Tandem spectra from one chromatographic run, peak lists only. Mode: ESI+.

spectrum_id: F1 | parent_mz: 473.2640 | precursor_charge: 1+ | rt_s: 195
Peak;m/z;Int. (%)
1;119.0231;18
2;353.2227;15
3;371.3385;8
4;375.2030;11
5;383.4118;13
6;400.2601;9
7;411.1578;8
8;412.2765;6
9;413.1043;12
10;415.1830;94
11;425.1914;20
12;431.3291;8
13;435.9663;17
14;437.1739;16
15;441.3722;7
16;442.2488;11
17;455.0690;100
18;456.4246;6

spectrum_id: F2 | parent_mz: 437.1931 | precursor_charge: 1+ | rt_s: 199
Peak;m/z;Int. (%)
1;235.1121;10
2;335.7018;8
3;338.8690;9
4;352.2281;100
5;363.1124;7
6;376.4358;13
7;377.1963;19
8;379.0949;21
9;381.1985;75
10;384.6766;9
11;394.9684;7
12;396.1786;9
13;401.3447;41
14;409.1617;9
15;418.4130;26
16;419.2431;89
17;420.1328;18
18;428.4014;12

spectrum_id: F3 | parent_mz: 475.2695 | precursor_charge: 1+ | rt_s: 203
Peak;m/z;Int. (%)
1;119.1072;6
2;264.7760;7
3;279.3161;5
4;295.1825;6
5;303.0789;5
6;325.1037;9
7;351.1938;12
8;355.2941;7
9;384.8970;9
10;401.1634;5
11;415.1587;100
12;416.3913;35
13;417.2098;9
14;431.0220;6
15;439.2726;6
16;443.3080;8
17;456.1298;7
18;457.2314;19

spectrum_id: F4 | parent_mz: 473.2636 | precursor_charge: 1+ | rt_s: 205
Peak;m/z;Int. (%)
1;134.1026;20
2;165.1411;11
3;301.0979;19
4;323.2699;25
5;342.3025;7
6;403.7080;13
7;406.9870;14
8;412.8655;5
9;415.1993;100
10;416.1949;6
11;431.7418;6
12;437.3289;43
13;442.7455;9
14;454.3555;31
15;455.4799;43

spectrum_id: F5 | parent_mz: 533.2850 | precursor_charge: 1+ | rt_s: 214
Peak;m/z;Int. (%)
1;443.1434;15
2;469.1758;77
3;472.9818;12
4;475.1887;4
5;501.1553;100
6;515.4456;4

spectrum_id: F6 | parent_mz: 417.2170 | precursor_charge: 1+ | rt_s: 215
Peak;m/z;Int. (%)
1;91.0436;5
2;119.0657;100
3;120.0268;65
4;121.0126;7
5;127.0226;7
6;133.0386;5
7;134.0088;4
8;278.0730;6
9;279.0592;4
10;295.0764;9
11;296.0821;15
12;297.1232;6

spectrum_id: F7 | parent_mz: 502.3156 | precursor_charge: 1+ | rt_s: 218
Peak;m/z;Int. (%)
1;264.2951;14
2;280.0669;4
3;295.2209;8
4;382.2223;6
5;397.3436;8
6;412.2023;20
7;415.1572;100
8;417.1234;7
9;425.3453;4
10;442.1393;4
11;457.9609;5
12;467.3568;6
13;470.3557;5
14;476.1543;4
15;484.2188;17
16;485.3478;49
17;493.1080;5
18;493.8257;10

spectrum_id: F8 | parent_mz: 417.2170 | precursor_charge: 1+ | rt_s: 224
Peak;m/z;Int. (%)
1;91.0660;4
2;119.0667;100
3;120.0600;65
4;127.0167;6
5;133.0456;6
6;134.0575;3
7;278.0784;6
8;295.1021;10
9;296.0735;17

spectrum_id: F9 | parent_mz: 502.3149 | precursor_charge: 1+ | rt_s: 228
Peak;m/z;Int. (%)
1;119.1058;6
2;281.1656;5
3;382.2228;3
4;415.1724;100
5;425.2795;5
6;484.2486;9
7;485.2708;24
8;493.9594;3

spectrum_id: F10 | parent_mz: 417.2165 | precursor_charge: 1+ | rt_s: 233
Peak;m/z;Int. (%)
1;91.1131;4
2;119.0727;100
3;120.0544;63
4;126.9750;7
5;133.0660;5
6;134.0065;3
7;278.0939;5
8;295.1145;10
9;296.1079;17

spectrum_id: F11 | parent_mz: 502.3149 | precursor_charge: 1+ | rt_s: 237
Peak;m/z;Int. (%)
1;119.0649;6
2;264.2928;6
3;280.3462;3
4;281.2141;5
5;294.9813;4
6;397.2398;4
7;415.1691;100
8;467.4000;4
9;484.2991;6
10;485.3038;22

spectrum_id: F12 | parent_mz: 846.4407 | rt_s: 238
Peak;m/z;Int. (%)
1;309.0285;19
2;369.7980;20
3;431.0228;50
4;437.1583;36
5;599.4646;20
6;601.2442;26
7;624.0507;25
8;659.7144;61
9;692.3193;31
10;729.6102;28
11;748.1732;35
12;786.0659;60
13;788.0496;43
14;789.1974;29
15;810.2631;61
16;828.2778;100
17;829.9996;39
18;837.4221;64

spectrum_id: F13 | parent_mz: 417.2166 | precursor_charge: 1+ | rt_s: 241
Peak;m/z;Int. (%)
1;91.0609;4
2;119.0751;100
3;120.0364;62
4;126.9970;8
5;133.0169;5
6;277.0638;3
7;278.0623;5
8;295.0927;11
9;296.0789;16

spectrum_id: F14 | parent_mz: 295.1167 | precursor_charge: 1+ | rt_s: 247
Peak;m/z;Int. (%)
1;97.0221;19
2;126.9923;16
3;133.0475;100
4;145.0313;11
5;151.0584;26
6;228.9587;6
7;247.1010;3
8;277.0662;85

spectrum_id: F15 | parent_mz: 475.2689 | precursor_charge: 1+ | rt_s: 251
Peak;m/z;Int. (%)
1;119.1130;5
2;120.0393;4
3;194.9326;5
4;213.0401;6
5;278.1187;5
6;295.1415;11
7;296.0309;7
8;298.9024;4
9;302.9975;12
10;340.1589;5
11;341.1379;20
12;415.2589;92
13;416.1927;100
14;417.1271;4
15;429.1287;4
16;431.2832;6
17;437.3298;7
18;457.3208;5

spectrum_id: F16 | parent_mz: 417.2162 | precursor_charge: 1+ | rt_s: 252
Peak;m/z;Int. (%)
1;91.0288;4
2;119.0721;100
3;120.0543;67
4;126.9696;9
5;133.0120;5
6;134.1012;3
7;278.0558;7
8;295.0647;10
9;296.0486;16

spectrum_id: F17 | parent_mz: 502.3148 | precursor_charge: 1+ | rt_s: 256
Peak;m/z;Int. (%)
1;91.9568;16
2;119.0853;100
3;167.9486;13
4;191.0170;21
5;192.0198;16
6;264.2690;24
7;270.7100;14
8;280.2620;28
9;280.8955;14
10;285.1191;14
11;325.0459;14
12;346.7389;13
13;393.2713;15
14;395.0963;17
15;414.4106;15
16;417.2285;28
17;443.9415;17

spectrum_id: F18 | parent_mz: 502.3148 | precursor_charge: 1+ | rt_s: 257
Peak;m/z;Int. (%)
1;191.0489;6
2;264.2016;12
3;280.2761;9
4;368.3500;6
5;415.1693;46
6;417.1759;25
7;440.1706;6
8;442.5080;8
9;444.3178;6
10;454.0532;10
11;457.2645;30
12;458.2895;5
13;465.2286;9
14;467.2565;9
15;484.2244;27
16;485.3257;100
17;491.3269;11
18;493.8191;9

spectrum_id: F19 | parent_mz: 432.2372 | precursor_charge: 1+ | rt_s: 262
Peak;m/z;Int. (%)
1;97.0646;24
2;98.0679;5
3;98.9840;4
4;125.0592;5
5;133.0855;6
6;177.1262;13
7;178.1307;8
8;238.1859;4
9;269.1902;4
10;270.1934;15
11;272.2072;6
12;298.2257;11
13;318.2486;4
14;368.3030;32
15;378.2869;25
16;396.2974;100
17;414.3081;40
18;432.2435;5

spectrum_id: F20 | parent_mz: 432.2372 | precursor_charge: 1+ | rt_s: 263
Peak;m/z;Int. (%)
1;378.2929;9
2;395.3495;6
3;396.2942;100
4;413.3828;9
5;414.3059;68
6;415.2178;21

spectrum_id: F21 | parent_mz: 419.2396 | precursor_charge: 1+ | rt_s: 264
Peak;m/z;Int. (%)
1;119.0822;37
2;120.1372;47
3;121.1549;24
4;127.1206;36
5;148.9051;9
6;197.1537;7
7;275.1336;34
8;281.1766;8
9;286.1172;6
10;293.2381;11
11;298.2138;17
12;359.1682;16
13;361.1030;14
14;373.3104;8
15;376.9746;7
16;383.1663;15
17;401.2873;100
18;402.2457;19

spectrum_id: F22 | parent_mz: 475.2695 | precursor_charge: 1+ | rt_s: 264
Peak;m/z;Int. (%)
1;119.0856;34
2;142.1774;30
3;143.1645;32
4;146.9862;34
5;151.0410;36
6;195.0391;100
7;303.1190;61
8;323.3071;34
9;331.0175;33
10;331.1182;47
11;359.1133;44

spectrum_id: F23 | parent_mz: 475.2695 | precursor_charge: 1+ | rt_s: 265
Peak;m/z;Int. (%)
1;186.1499;11
2;236.1039;11
3;237.3011;12
4;303.1766;34
5;341.1058;40
6;359.2113;19
7;390.1250;11
8;415.0937;100
9;416.1832;89
10;417.1634;13
11;429.2906;34
12;430.2885;51
13;438.5271;16
14;439.2916;19
15;443.7889;15
16;456.3472;48
17;457.4346;82
18;475.2631;17

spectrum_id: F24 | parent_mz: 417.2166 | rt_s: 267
Peak;m/z;Int. (%)
1;91.0421;4
2;119.0508;100
3;120.0653;63
4;121.0324;7
5;126.9902;7
6;133.0203;5
7;278.0917;5
8;295.0976;8
9;296.0962;15
10;297.0927;6

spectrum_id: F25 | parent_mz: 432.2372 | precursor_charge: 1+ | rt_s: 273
Peak;m/z;Int. (%)
1;320.9396;14
2;322.0084;4
3;322.9455;9
4;372.8197;5
5;374.1055;6
6;378.2806;6
7;387.3058;12
8;396.2270;26
9;414.2228;42
10;415.2003;100
11;424.0670;4

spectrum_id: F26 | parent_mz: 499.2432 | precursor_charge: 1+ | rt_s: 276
Peak;m/z;Int. (%)
1;365.2343;32
2;366.1042;11
3;370.9487;11
4;377.2269;12
5;379.3514;20
6;401.1013;10
7;417.1787;13
8;423.6856;11
9;431.3928;12
10;439.1202;64
11;441.0496;57
12;453.2595;11
13;455.3220;16
14;463.2792;24
15;467.3470;13
16;481.3205;100
17;482.2344;69
18;483.4386;13

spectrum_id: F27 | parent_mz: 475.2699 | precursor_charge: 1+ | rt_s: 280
Peak;m/z;Int. (%)
1;119.1075;11
2;295.1261;10
3;341.0948;18
4;359.2380;10
5;390.0567;10
6;412.4146;10
7;415.2346;46
8;416.2381;11
9;417.0475;23
10;429.2859;42
11;430.2050;76
12;431.1691;15
13;438.2268;11
14;439.2835;31
15;456.2621;32
16;457.3719;100
17;458.2931;18
18;466.1190;12

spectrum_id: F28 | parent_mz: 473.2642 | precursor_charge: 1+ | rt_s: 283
Peak;m/z;Int. (%)
1;329.1985;16
2;337.4121;7
3;339.0826;7
4;357.4276;6
5;361.3368;6
6;363.1145;7
7;371.2706;7
8;375.3167;8
9;377.3045;8
10;412.6971;13
11;413.3847;15
12;415.0647;28
13;417.1470;7
14;429.1870;6
15;435.1897;7
16;437.4211;51
17;455.2715;100
18;456.3053;12

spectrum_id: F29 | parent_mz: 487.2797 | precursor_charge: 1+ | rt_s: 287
Peak;m/z;Int. (%)
1;262.3029;7
2;329.0577;11
3;357.1980;12
4;367.2919;8
5;371.1359;10
6;411.2010;10
7;419.8667;10
8;427.1201;21
9;428.3166;18
10;429.1202;25
11;431.1407;7
12;442.1921;7
13;443.4302;9
14;451.3629;13
15;452.3978;7
16;468.1918;12
17;469.2550;100
18;478.7560;7

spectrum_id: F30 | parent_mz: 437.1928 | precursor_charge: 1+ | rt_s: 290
Peak;m/z;Int. (%)
1;139.9852;11
2;210.2112;44
3;227.1731;14
4;228.2370;14
5;303.1172;100
6;318.3380;9
7;325.0219;15
8;376.8105;34
9;378.8899;20
10;380.4247;10
11;396.0882;16
12;400.3882;8
13;401.2531;18
14;405.3145;14
15;418.4897;24
16;419.3608;92
17;420.4135;19
18;433.7116;10

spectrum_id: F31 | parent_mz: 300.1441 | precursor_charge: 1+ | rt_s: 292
Peak;m/z;Int. (%)
1;97.0719;4
2;168.1115;6
3;199.1126;8
4;215.0866;6
5;226.2462;7
6;237.2088;4
7;239.2842;9
8;240.1458;9
9;242.0214;6
10;243.1547;13
11;244.2049;100
12;258.1038;16
13;259.2043;4
14;264.0764;7
15;265.0622;5
16;268.2827;8
17;282.2231;69
18;283.1656;51

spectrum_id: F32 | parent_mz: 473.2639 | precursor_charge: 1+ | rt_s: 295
Peak;m/z;Int. (%)
1;119.1010;10
2;121.0771;7
3;311.3198;8
4;329.1152;10
5;339.1722;6
6;341.3637;7
7;353.2545;8
8;359.1788;6
9;411.2486;10
10;412.4004;7
11;413.1276;11
12;415.1944;19
13;419.3814;6
14;436.7047;9
15;437.3344;20
16;441.2908;8
17;455.1292;100
18;456.1325;17

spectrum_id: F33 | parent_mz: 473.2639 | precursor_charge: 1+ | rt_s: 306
Peak;m/z;Int. (%)
1;214.1705;5
2;327.3391;6
3;343.2437;12
4;357.1545;12
5;361.2190;8
6;377.1801;8
7;403.4952;5
8;412.9932;25
9;415.1541;34
10;419.4189;5
11;427.4684;10
12;431.0208;8
13;432.0494;8
14;437.2669;19
15;441.5069;9
16;455.4259;100
17;456.3661;19
18;464.8527;6

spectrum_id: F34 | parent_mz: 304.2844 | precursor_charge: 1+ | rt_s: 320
Peak;m/z;Int. (%)
1;71.1001;4
2;74.1072;7
3;86.1175;4
4;118.0485;7
5;122.0342;100
6;256.2648;22
7;286.2998;25
8;287.1544;39

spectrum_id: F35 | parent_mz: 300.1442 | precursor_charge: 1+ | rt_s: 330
Peak;m/z;Int. (%)
1;132.1047;33
2;135.0311;9
3;168.0915;12
4;199.8799;5
5;210.1997;6
6;237.2572;9
7;238.2570;7
8;240.0762;55
9;240.9317;17
10;242.2022;9
11;243.1360;7
12;256.0876;6
13;256.9402;11
14;258.1044;13
15;264.1647;11
16;276.8670;7
17;282.0150;89
18;283.0867;100

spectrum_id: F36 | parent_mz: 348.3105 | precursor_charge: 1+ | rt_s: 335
Peak;m/z;Int. (%)
1;88.1035;6
2;104.0775;3
3;122.1139;15
4;162.0896;4
5;166.0853;39
6;256.2689;100
7;260.2881;12
8;268.2760;12
9;286.3350;5
10;300.2635;64
11;304.3495;8
12;307.0829;3
13;312.0816;4
14;330.2368;39
15;331.1366;10

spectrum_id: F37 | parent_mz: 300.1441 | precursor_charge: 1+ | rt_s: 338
Peak;m/z;Int. (%)
1;113.0446;6
2;132.0929;100
3;168.0087;5
4;168.8647;7
5;199.2083;16
6;200.2439;14
7;210.9305;7
8;212.1903;8
9;221.1387;10
10;225.2344;5
11;239.1912;19
12;240.1120;46
13;241.0680;13
14;241.9044;12
15;254.2318;22
16;265.3029;8
17;281.1826;13
18;283.1616;47

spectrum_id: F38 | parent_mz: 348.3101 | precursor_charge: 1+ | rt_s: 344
Peak;m/z;Int. (%)
1;87.1180;12
2;118.1138;5
3;122.1213;15
4;227.2493;5
5;256.2619;100
6;260.3286;11
7;272.2596;7
8;286.7476;8
9;288.2542;9
10;289.7917;11
11;290.8535;8
12;300.3541;50
13;307.0023;8
14;312.2218;6
15;313.0975;8
16;324.9916;8
17;330.3453;57
18;331.2014;35

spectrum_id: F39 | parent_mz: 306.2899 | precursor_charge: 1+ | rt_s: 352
Peak;m/z;Int. (%)
1;74.0745;4
2;118.0967;4
3;122.0577;21
4;123.0408;8
5;256.2800;7
6;257.2483;100
7;287.2830;35

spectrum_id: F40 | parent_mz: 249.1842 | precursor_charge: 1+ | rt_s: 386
Peak;m/z;Int. (%)
1;123.1561;13
2;124.1513;8
3;125.0760;7
4;132.0804;5
5;151.1098;18
6;165.1967;6
7;176.1274;18
8;189.1054;7
9;191.2332;4
10;193.1935;25
11;203.0629;27
12;207.2550;11
13;213.2352;6
14;217.0164;10
15;221.2369;6
16;230.1790;4
17;231.2044;100
18;233.1834;7

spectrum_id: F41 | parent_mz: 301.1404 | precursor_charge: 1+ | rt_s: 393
Peak;m/z;Int. (%)
1;173.0596;9
2;189.0758;6
3;194.2475;7
4;201.1396;5
5;216.0504;6
6;236.9154;5
7;240.2742;24
8;241.2279;18
9;244.9650;41
10;254.1930;6
11;255.2929;25
12;259.0396;8
13;265.2383;7
14;273.2540;6
15;282.2282;57
16;283.1998;38
17;284.1946;10
18;301.1414;100

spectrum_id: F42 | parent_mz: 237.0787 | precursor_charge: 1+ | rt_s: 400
Peak;m/z;Int. (%)
1;105.1150;19
2;112.9884;5
3;125.0548;8
4;132.0804;10
5;133.0785;11
6;152.0894;9
7;159.1765;36
8;171.0630;62
9;177.1485;7
10;179.1765;17
11;191.1396;14
12;195.2500;18
13;195.9135;5
14;201.0764;11
15;205.0882;7
16;207.1403;12
17;219.2296;100
18;223.2042;8

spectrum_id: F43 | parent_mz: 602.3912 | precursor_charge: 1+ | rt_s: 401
Peak;m/z;Int. (%)
1;503.0925;5
2;542.3924;59
3;543.2309;9
4;544.2550;100
5;583.6554;3
6;584.4258;15
7;585.3564;46

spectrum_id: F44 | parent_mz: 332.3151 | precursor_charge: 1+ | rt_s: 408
Peak;m/z;Int. (%)
1;122.0286;37
2;270.2620;100
3;284.3518;6
4;314.3039;24
5;315.2406;66

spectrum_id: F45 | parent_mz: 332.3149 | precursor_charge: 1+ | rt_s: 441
Peak;m/z;Int. (%)
1;118.1348;4
2;122.0334;31
3;270.2656;33
4;284.2879;100
5;288.2758;4
6;296.3490;3
7;314.3372;53

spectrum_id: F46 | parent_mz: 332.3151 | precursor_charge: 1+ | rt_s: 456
Peak;m/z;Int. (%)
1;74.0478;4
2;118.0591;4
3;122.0218;40
4;244.1985;5
5;270.2880;13
6;271.3123;4
7;284.3048;100
8;296.3535;4
9;314.2750;57

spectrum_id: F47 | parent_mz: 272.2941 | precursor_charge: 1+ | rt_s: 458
Peak;m/z;Int. (%)
1;62.0879;19
2;88.0739;11
3;148.1082;7
4;212.1469;5
5;215.1433;4
6;216.0511;7
7;244.2652;100
8;253.2294;3
9;254.3102;87
10;255.2491;6
11;272.2924;80

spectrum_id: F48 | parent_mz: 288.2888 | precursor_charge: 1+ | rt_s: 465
Peak;m/z;Int. (%)
1;88.0941;22
2;89.0875;4
3;106.0414;100
4;165.0971;3
5;192.1089;4
6;216.9438;3
7;220.2142;3
8;227.2165;6
9;228.0732;5
10;229.2696;5
11;230.1730;4
12;269.2040;8
13;270.2067;61
14;271.1826;21

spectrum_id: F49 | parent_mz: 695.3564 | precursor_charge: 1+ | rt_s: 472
Peak;m/z;Int. (%)
1;184.0731;100
2;185.0769;13
3;308.2634;3
4;639.3519;14

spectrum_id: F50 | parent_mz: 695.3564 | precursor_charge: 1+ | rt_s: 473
Peak;m/z;Int. (%)
1;183.9991;100
2;184.9675;6
3;307.3273;5
4;308.2865;5
5;430.9446;6
6;507.3394;4
7;533.3505;5
8;573.4406;5
9;610.3028;6
10;635.3767;10
11;637.3723;8
12;639.3685;80
13;646.8815;4
14;657.3737;7
15;659.3165;9
16;664.4252;5
17;677.3927;27
18;678.3836;24

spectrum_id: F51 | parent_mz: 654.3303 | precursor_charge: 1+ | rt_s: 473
Peak;m/z;Int. (%)
1;104.1066;11
2;109.0559;6
3;164.0226;6
4;184.0732;100
5;269.7735;7
6;371.9883;9
7;375.1801;6
8;393.9608;5
9;396.7068;5
10;437.2856;5
11;439.0051;6
12;463.2186;31
13;524.2728;11
14;525.1680;6
15;534.6394;6
16;581.2520;10

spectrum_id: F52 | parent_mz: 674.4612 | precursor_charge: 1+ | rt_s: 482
Peak;m/z;Int. (%)
1;147.0973;7
2;181.9480;8
3;184.0728;48
4;219.1750;11
5;264.2764;7
6;267.1223;84
7;323.1851;100
8;325.8707;7
9;415.1751;42
10;433.1859;13
11;471.2367;25
12;483.6868;8
13;515.8759;8
14;527.2985;31
15;583.3671;9
16;643.4088;6
17;671.3795;24
18;672.3783;38

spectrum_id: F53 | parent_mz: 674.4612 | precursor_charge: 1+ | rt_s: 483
Peak;m/z;Int. (%)
1;489.1908;5
2;527.2706;12
3;545.2274;100
4;583.3464;19
5;600.6357;20
6;601.3583;94
7;639.4481;26
8;657.2559;74

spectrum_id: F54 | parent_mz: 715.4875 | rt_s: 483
Peak;m/z;Int. (%)
1;390.2286;6
2;533.3755;7
3;617.5058;7
4;630.4044;10
5;639.3544;16
6;654.2035;6
7;655.4412;26
8;656.6467;12
9;657.4537;27
10;658.3887;100
11;659.4175;22
12;671.3887;9
13;673.3313;6
14;677.3933;10
15;679.3223;15
16;696.8093;6
17;697.5209;28
18;698.5912;9

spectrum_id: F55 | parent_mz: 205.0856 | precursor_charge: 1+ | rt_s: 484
Peak;m/z;Int. (%)
1;95.0319;10
2;205.0878;100

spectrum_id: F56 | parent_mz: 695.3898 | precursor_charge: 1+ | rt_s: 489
Peak;m/z;Int. (%)
1;184.0323;3
2;403.1411;3
3;532.3354;5
4;533.4697;4
5;579.3434;6
6;583.3163;8
7;610.1791;4
8;613.0750;3
9;635.2969;10
10;637.3774;11
11;638.2941;9
12;639.2797;100
13;640.2492;3
14;659.3873;5
15;676.5972;5
16;677.4213;12
17;678.4666;10

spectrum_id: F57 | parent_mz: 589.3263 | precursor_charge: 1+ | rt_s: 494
Peak;m/z;Int. (%)
1;309.1802;9
2;317.2869;3
3;337.3131;3
4;339.3268;6
5;370.2230;6
6;417.4403;3
7;445.2140;4
8;485.2470;4
9;504.3400;29
10;506.7867;3
11;529.3920;13
12;530.4366;11
13;531.3265;33
14;553.2944;13
15;557.2826;6
16;570.4047;16
17;571.4057;100
18;572.4391;14

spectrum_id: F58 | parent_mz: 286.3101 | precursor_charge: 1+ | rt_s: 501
Peak;m/z;Int. (%)
1;268.2417;100
2;269.1606;12

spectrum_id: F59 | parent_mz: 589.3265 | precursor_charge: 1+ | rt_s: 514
Peak;m/z;Int. (%)
1;104.1070;40
2;143.1420;17
3;184.0732;89
4;270.2786;22
5;309.2044;29
6;349.1982;100
7;350.1997;17
8;381.3432;16
9;393.3598;12
10;405.2267;19
11;432.0385;16
12;433.4179;16

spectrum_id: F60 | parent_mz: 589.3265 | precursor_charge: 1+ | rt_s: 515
Peak;m/z;Int. (%)
1;291.2522;11
2;309.2723;8
3;405.2721;11
4;449.1188;7
5;469.3717;5
6;504.1261;6
7;513.2084;7
8;529.2581;30
9;530.3857;18
10;531.3351;15
11;535.4055;10
12;553.3562;15
13;554.4821;6
14;556.4437;6
15;557.3551;12
16;570.3635;26
17;571.4016;100
18;572.4332;6

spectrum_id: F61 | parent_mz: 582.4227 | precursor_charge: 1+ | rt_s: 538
Peak;m/z;Int. (%)
1;100.1284;4
2;104.1068;31
3;184.0733;38
4;235.0242;4
5;265.1419;9
6;265.1924;3
7;266.1473;7
8;274.0131;5
9;283.2636;30
10;284.0173;5
11;298.0134;6
12;321.2058;69
13;322.2094;100
14;323.2124;11
15;414.9015;4
16;506.3594;8
17;524.3716;27
18;526.2581;12

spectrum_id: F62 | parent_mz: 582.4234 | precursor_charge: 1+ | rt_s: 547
Peak;m/z;Int. (%)
1;104.1066;14
2;133.0858;4
3;221.1169;6
4;222.1208;3
5;265.1433;41
6;266.1467;33
7;267.1481;4
8;283.2629;100
9;304.2833;3
10;305.2907;3
11;321.2056;64
12;322.2092;90
13;323.2123;10
14;342.1915;4
15;343.1935;4
16;398.2516;3
17;399.2554;7
18;525.3976;3

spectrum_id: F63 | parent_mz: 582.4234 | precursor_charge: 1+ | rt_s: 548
Peak;m/z;Int. (%)
1;265.1024;24
2;266.1151;23
3;283.2016;27
4;321.1882;54
5;322.1816;69
6;323.2389;11
7;361.1678;7
8;397.2414;8
9;398.3353;6
10;399.1715;7
11;497.2586;4
12;523.1807;4
13;524.3260;39
14;525.3942;9
15;526.3843;5
16;563.4893;14
17;564.4367;17
18;565.3762;100

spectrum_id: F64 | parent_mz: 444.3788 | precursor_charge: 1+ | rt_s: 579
Peak;m/z;Int. (%)
1;116.8682;8
2;118.9973;8
3;122.0807;9
4;145.1040;21
5;164.9200;11
6;185.1534;100
7;236.8590;8
8;270.2788;15
9;300.1443;30
10;324.3245;22
11;325.3294;25
12;328.2677;10
13;353.8022;8
14;360.2497;12
15;394.9769;9
16;406.4444;9
17;416.3179;15
18;439.2563;8

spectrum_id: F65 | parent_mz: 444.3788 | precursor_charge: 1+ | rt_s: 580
Peak;m/z;Int. (%)
1;185.1994;82
2;284.1937;16
3;286.0896;14
4;311.2615;16
5;324.2475;63
6;325.3490;29
7;354.0083;15
8;356.3693;28
9;359.0384;14
10;384.2446;14
11;386.2991;25
12;387.0369;14
13;388.2155;26
14;402.7680;15
15;416.2493;45
16;425.4720;26
17;426.3647;100
18;427.4113;44

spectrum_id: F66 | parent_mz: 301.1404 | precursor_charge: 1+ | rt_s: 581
Peak;m/z;Int. (%)
1;245.0782;1
2;301.1416;100

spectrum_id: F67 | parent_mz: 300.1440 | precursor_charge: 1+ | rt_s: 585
Peak;m/z;Int. (%)
1;168.0260;5
2;240.0963;4
3;258.8580;3
4;271.2327;5
5;272.2282;32
6;282.2499;100
7;283.1448;16

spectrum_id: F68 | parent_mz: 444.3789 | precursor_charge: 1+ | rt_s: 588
Peak;m/z;Int. (%)
1;93.9408;6
2;106.9636;5
3;128.9535;8
4;129.0908;13
5;144.8431;6
6;157.1237;6
7;185.1535;100
8;219.8152;6
9;229.8226;5
10;234.1121;6
11;300.1429;24
12;324.3238;14
13;325.3283;20
14;357.2375;5
15;416.3223;7
16;434.2885;5

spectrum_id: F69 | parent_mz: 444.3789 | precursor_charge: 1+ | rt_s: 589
Peak;m/z;Int. (%)
1;185.1461;100
2;270.2984;17
3;299.3412;22
4;311.2734;19
5;316.3625;17
6;317.2439;25
7;325.3378;42
8;346.3941;15
9;359.0260;22
10;359.8642;14
11;384.0285;40
12;386.1028;36
13;388.2247;12
14;408.0617;12
15;416.2600;16
16;416.8686;11
17;426.2508;89
18;427.3208;59

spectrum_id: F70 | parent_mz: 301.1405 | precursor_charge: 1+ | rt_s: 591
Peak;m/z;Int. (%)
1;170.9850;10
2;177.1061;6
3;189.1970;5
4;202.2596;4
5;223.0994;8
6;226.9738;5
7;240.1946;25
8;240.9723;8
9;242.2276;4
10;242.9453;13
11;245.1426;27
12;255.2607;14
13;268.1754;7
14;273.2915;7
15;282.3340;100
16;283.2106;50
17;284.2118;6
18;285.1936;5

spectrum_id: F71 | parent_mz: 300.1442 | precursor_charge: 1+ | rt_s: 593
Peak;m/z;Int. (%)
1;168.1409;4
2;240.0471;13
3;256.1075;3
4;258.2576;4
5;259.0627;4
6;268.2639;8
7;272.3138;37
8;281.3206;4
9;282.3267;100
10;283.2218;18

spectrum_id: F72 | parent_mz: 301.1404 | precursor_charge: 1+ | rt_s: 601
Peak;m/z;Int. (%)
1;151.1248;9
2;171.1981;8
3;203.2415;11
4;211.9733;9
5;225.0883;7
6;241.0011;29
7;242.1738;14
8;243.0539;23
9;245.1244;11
10;255.3095;11
11;257.1010;20
12;258.9866;17
13;268.8364;11
14;272.3293;100
15;273.1860;26
16;282.2592;43
17;283.3168;97
18;284.2057;13

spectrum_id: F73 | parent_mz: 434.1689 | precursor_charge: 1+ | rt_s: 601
Peak;m/z;Int. (%)
1;95.0849;4
2;98.9837;10
3;159.9080;4
4;163.0609;17
5;178.2116;4
6;178.2189;3
7;191.0699;5
8;206.1117;4
9;216.1375;14
10;218.8261;5
11;231.1483;8
12;237.0790;100
13;333.3420;4
14;375.2100;6
15;377.2211;7
16;415.3567;11
17;416.3410;14

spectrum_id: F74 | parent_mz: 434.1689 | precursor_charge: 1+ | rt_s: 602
Peak;m/z;Int. (%)
1;237.0855;37
2;385.1127;100
3;415.3532;8
4;416.4014;11
5;417.1482;22

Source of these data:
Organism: Homo sapiens
Preparation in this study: Modified Folch chloroform/methanol extraction of 25 µL plasma; reversed-phase CSH C18 LC with positive ESI on an LTQ Orbitrap Velos; Agilent 6560 IM-QTOF also used.
Sample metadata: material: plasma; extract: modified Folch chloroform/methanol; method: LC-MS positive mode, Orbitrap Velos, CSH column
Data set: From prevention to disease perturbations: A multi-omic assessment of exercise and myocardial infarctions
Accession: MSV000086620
